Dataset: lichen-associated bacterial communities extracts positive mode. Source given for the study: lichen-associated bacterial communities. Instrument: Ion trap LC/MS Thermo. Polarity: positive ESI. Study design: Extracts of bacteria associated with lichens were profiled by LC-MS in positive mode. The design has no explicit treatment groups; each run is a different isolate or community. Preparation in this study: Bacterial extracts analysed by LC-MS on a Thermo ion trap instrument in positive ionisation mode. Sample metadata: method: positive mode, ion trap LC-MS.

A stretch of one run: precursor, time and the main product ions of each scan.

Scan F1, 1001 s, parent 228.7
70.7 6
100.7 13
110.9 5
113.0 7
114.2 8
116.0 6
123.7 10
126.5 9
128.3 39
128.9 29
140.9 20
144.0 6
145.3 5
146.1 8
146.8 27
168.9 10
172.3 18
181.3 8
183.1 15
184.0 10
185.8 11
186.9 21
192.2 8
192.9 10
195.9 19
196.9 6
201.0 14
201.9 8
204.6 35
209.5 9
210.2 98
211.1 100
212.0 9
214.2 10
219.6 12
229.1 19

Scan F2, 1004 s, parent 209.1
95.1 10
100.0 11
109.0 10
122.0 5
124.1 8
125.1 9
138.6 12
148.4 12
149.1 14
150.1 10
151.2 8
151.9 4
153.0 24
156.7 4
162.2 5
163.4 17
165.1 8
166.1 13
167.7 15
175.0 6
177.0 8
180.0 5
181.0 100
182.3 5
185.1 12
189.8 9
191.0 23
195.1 5
203.5 16
205.9 4

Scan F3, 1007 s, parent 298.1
119.9 33
121.3 13
164.4 10
169.1 14
175.3 13
179.3 10
199.0 10
199.9 9
209.5 12
214.2 14
218.6 12
222.4 19
236.9 12
237.9 10
239.1 14
240.1 26
245.7 10
251.9 14
253.1 21
254.1 21
256.3 13
264.9 6
267.2 19
268.0 17
269.2 100
270.0 32
270.9 50
279.1 11
280.2 60
281.2 27
283.5 9
286.2 7
288.0 7
288.9 6
291.2 10
298.1 17

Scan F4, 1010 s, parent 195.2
109.9 5
112.9 6
119.8 7
135.0 35
138.0 100
139.0 14
148.9 7
150.9 9
153.9 8
156.0 8
165.9 10
168.3 5
171.1 15
171.8 12
175.9 8
176.9 7
177.6 9
195.2 4

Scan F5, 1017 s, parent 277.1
107.0 8
136.0 92
171.1 10
232.1 16
249.0 100

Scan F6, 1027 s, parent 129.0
58.1 8
74.6 10
82.9 10
85.8 8
86.7 6
100.1 13
101.0 24
110.9 100
112.6 16
118.0 6
129.1 16

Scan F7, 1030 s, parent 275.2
125.0 17
177.9 6
218.2 11
229.9 10
247.0 100
257.0 4

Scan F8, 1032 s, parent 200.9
110.9 13
127.5 6
128.8 100
136.9 5
146.9 16
158.9 11
173.0 7
182.3 25
183.0 45
200.9 10

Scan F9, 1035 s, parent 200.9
100.9 5
110.3 13
111.0 16
119.0 4
121.2 7
128.2 34
128.9 100
136.8 5
145.0 6
146.8 33
158.2 5
164.9 8
172.8 11
182.1 55
183.0 68

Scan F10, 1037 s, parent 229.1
82.9 6
100.1 6
110.9 7
126.5 4
128.8 51
141.0 9
146.8 58
171.9 5
183.2 7
193.1 23
210.0 20
210.9 100
212.1 11
214.9 8
226.2 4
229.0 21

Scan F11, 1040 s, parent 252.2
116.8 11
117.8 9
134.9 9
154.2 8
164.2 13
166.9 18
170.2 12
174.8 13
176.7 20
178.1 17
179.0 15
183.8 17
188.1 9
196.3 31
205.6 11
207.1 8
207.8 17
209.0 16
211.6 33
213.0 9
214.9 9
220.4 18
223.2 37
224.1 43
225.8 62
226.6 12
231.0 10
233.2 56
234.1 82
235.0 92
237.3 26
239.1 12
241.8 25
242.9 14
247.6 17
252.2 100

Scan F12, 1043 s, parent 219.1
119.4 5
120.1 90
146.0 4
174.1 13
191.0 100
200.7 4
203.1 14

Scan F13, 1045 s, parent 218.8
120.1 91
173.9 16
190.9 100
203.0 6

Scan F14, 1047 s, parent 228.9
100.7 8
128.8 39
140.8 11
146.8 34
184.1 7
186.2 5
192.5 5
193.1 11
195.9 8
199.8 5
200.5 6
210.2 12
211.0 100
215.2 14

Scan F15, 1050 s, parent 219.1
120.0 90
146.1 4
174.0 13
190.9 100
203.1 7

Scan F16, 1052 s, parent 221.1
86.9 6
99.1 7
104.7 9
116.4 7
120.0 21
121.1 39
128.9 29
160.9 5
162.1 6
164.0 6
172.3 14
172.9 26
173.9 7
174.8 9
176.1 5
184.8 16
190.2 6
191.9 54
193.0 5
202.1 7
202.9 100
204.1 6
221.0 4

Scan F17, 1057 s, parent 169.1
57.0 9
70.0 53
112.7 25
122.6 19
124.0 88
139.8 20
140.9 56
143.2 61
151.0 23
169.3 100

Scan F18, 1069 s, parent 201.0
101.0 4
110.8 19
128.8 100
146.8 14
156.9 4
159.0 6
160.1 9
173.2 6
182.8 46

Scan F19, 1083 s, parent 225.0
77.5 4
85.0 4
91.0 11
93.0 11
140.9 14
142.0 5
149.1 6
150.9 20
155.1 6
160.1 6
164.0 4
164.9 57
165.7 7
168.5 9
177.3 6
180.9 23
182.8 12
191.8 22
192.9 13
195.2 10
196.9 68
198.7 17
200.1 5
200.8 6
201.5 6
204.5 29
205.9 30
206.9 54
207.5 4
209.0 13
212.7 15
214.7 15
218.6 11
220.8 7
221.7 4
225.1 100

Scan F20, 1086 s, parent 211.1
69.9 33
85.3 5
86.0 14
113.2 5
127.0 5
137.9 7
154.9 19
165.9 7
183.0 100
194.1 32

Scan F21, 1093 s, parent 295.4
120.0 93
121.1 7
165.9 4
224.5 6
226.0 4
250.0 29
261.8 4
267.0 100
267.9 11
277.0 6
279.7 4
284.6 11
295.3 7

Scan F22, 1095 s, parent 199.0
70.3 6
72.1 15
73.0 8
74.1 9
82.0 5
97.0 10
101.1 5
111.1 11
113.1 6
138.0 10
139.1 11
141.9 15
152.9 13
156.1 8
169.2 16
170.0 100
171.1 13
174.5 8
180.1 10
181.0 21
182.0 18
184.3 10
186.8 11
187.4 6
195.7 22

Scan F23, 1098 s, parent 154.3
70.0 45
73.1 27
79.9 24
84.9 28
94.8 13
96.9 100
107.5 7
108.8 42
110.0 71
111.2 9
112.1 37
112.9 36
113.9 61
123.9 26
125.1 21
126.1 72
126.9 44
131.7 98
136.1 34
136.9 4
139.9 40
141.6 17
142.2 36
143.0 28
146.9 17
150.5 16
154.1 26

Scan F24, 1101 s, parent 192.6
57.9 7
73.0 4
83.0 8
95.9 5
106.1 4
115.1 7
121.4 4
123.0 6
133.0 51
134.0 14
136.3 10
137.3 5
141.8 7
146.9 12
150.0 12
151.0 20
151.9 24
154.8 7
161.2 9
162.0 100
162.9 13
164.4 16
167.8 10
168.9 38
169.7 50
173.9 38
175.0 22
176.0 5
178.0 16
180.6 4
192.6 16

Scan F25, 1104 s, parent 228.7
70.1 7
98.0 5
114.1 6
123.7 11
129.1 5
130.3 6
139.0 4
146.7 14
180.9 7
181.8 10
183.1 15
186.9 8
189.9 5
198.1 6
200.7 16
201.5 5
203.8 7
204.6 20
210.0 47
210.9 100
212.0 5
213.9 14
216.3 4

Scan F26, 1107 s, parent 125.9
84.0 6
84.9 100
97.0 9
102.7 16
108.0 6
108.9 5
120.0 7
125.6 4

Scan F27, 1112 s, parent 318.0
205.0 6
272.1 12
272.8 10
274.8 4
286.9 5
289.2 10
299.2 5
300.2 11
301.2 5
303.1 100
304.0 13

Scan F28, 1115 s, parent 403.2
202.9 9
276.0 19
335.8 7
371.0 100
372.1 12
374.9 7
385.2 8
392.4 5

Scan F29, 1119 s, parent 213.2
70.0 16
70.8 5
139.2 7
167.1 11
183.1 6
184.1 28
195.2 100
196.1 10

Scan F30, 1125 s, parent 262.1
135.9 100
136.8 9
147.2 11
162.1 26
163.0 15
164.0 9
165.2 11
172.2 31
174.6 24
177.8 8
180.2 9
187.2 16
188.0 13
188.7 8
190.2 19
190.9 43
202.0 18
202.9 12
205.1 31
210.0 12
214.7 12
215.8 20
216.9 20
218.2 14
218.9 35
220.2 21
229.0 19
232.0 11
234.1 23
235.2 10
242.9 58
244.0 14
245.1 29
249.1 22
252.8 18
262.1 49

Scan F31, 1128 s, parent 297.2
120.0 50
121.0 27
145.0 5
152.2 4
174.0 4
212.9 7
223.2 4
237.3 4
238.0 5
239.2 8
240.0 8
251.0 26
252.9 7
253.8 10
254.8 11
261.1 4
265.2 6
266.0 9
267.1 7
268.1 100
269.1 32
270.8 9
275.7 6
278.9 27
280.1 6
285.0 6
285.7 9
286.5 5
287.4 5
291.8 5
296.9 20

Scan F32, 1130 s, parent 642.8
302.7 12
304.9 16
388.5 20
405.9 44
421.0 19
430.9 28
435.2 15
446.5 15
447.3 77
459.9 54
484.0 13
485.2 16
494.9 11
507.8 11
509.0 16
524.8 55
534.7 15
544.2 18
549.9 22
550.7 27
554.0 22
556.5 34
567.1 11
570.9 100
577.9 65
593.1 15
596.3 45
597.0 24
598.3 20
599.1 24
606.9 18
615.2 67
621.9 28
624.4 54
625.1 42
631.5 21

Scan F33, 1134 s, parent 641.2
277.3 32
282.7 10
313.2 45
332.8 17
334.7 13
340.3 8
409.0 6
418.7 7
443.3 29
448.1 19
460.5 28
470.2 8
476.1 40
481.4 9
488.4 23
498.2 32
507.0 22
514.2 6
524.1 15
527.1 37
551.5 28
552.7 13
554.1 21
555.3 13
556.1 9
556.8 15
566.8 16
576.8 31
579.2 21
582.6 18
595.2 51
597.0 41
600.0 19
610.8 27
613.1 20
623.2 100

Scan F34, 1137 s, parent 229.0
96.9 11
100.8 6
110.9 8
128.8 39
146.8 53
170.7 5
182.8 8
193.0 26
210.2 31
211.0 100
213.1 5
213.9 5
229.2 10

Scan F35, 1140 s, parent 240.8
85.0 5
95.2 5
98.1 12
134.9 4
137.9 5
143.5 5
147.7 6
149.8 3
162.9 4
177.9 7
180.1 3
181.1 4
182.8 10
184.4 10
185.0 8
191.2 3
195.2 8
196.2 23
197.2 4
198.1 7
200.2 6
204.0 8
208.9 10
212.1 6
213.1 31
222.4 19
223.2 48
224.2 9
225.1 8
226.1 5
227.0 11
230.9 11
231.7 5
234.6 3
236.8 14
241.2 100

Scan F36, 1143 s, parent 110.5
82.8 19
98.1 100
99.4 5
106.3 14
107.8 5

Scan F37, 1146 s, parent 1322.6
541.5 8
543.2 8
766.3 12
866.0 7
878.2 23
957.8 5
965.9 5
966.8 7
978.1 24
979.1 5
990.1 44
1078.0 12
1079.1 19
1090.0 62
1091.0 39
1190.0 100
1190.9 11

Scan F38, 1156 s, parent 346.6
159.7 9
169.9 11
172.5 13
213.6 12
231.3 24
243.5 22
246.9 22
249.1 51
250.1 19
254.7 11
262.7 41
268.8 10
270.2 23
271.2 13
286.2 13
286.8 13
288.0 20
289.3 15
298.9 13
299.8 17
300.9 23
303.2 15
304.0 23
305.0 10
309.9 12
311.0 14
314.0 27
318.1 46
319.1 15
319.9 20
328.1 69
329.1 100
336.3 9
338.0 21
344.7 23
346.3 55

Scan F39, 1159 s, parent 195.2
57.8 8
86.0 9
98.0 13
112.4 6
135.0 26
137.0 21
138.1 99
139.0 5
146.0 7
147.5 6
151.1 8
158.9 6
165.1 12
166.1 56
169.5 6
171.7 9
176.7 16
178.9 6
195.1 100

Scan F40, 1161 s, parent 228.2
100.0 9
116.5 8
167.2 9
172.2 6
180.9 7
182.1 5
183.2 18
185.1 9
187.7 4
191.1 6
198.3 8
199.0 8
204.1 4
208.4 5
209.1 100
210.1 21
228.0 23
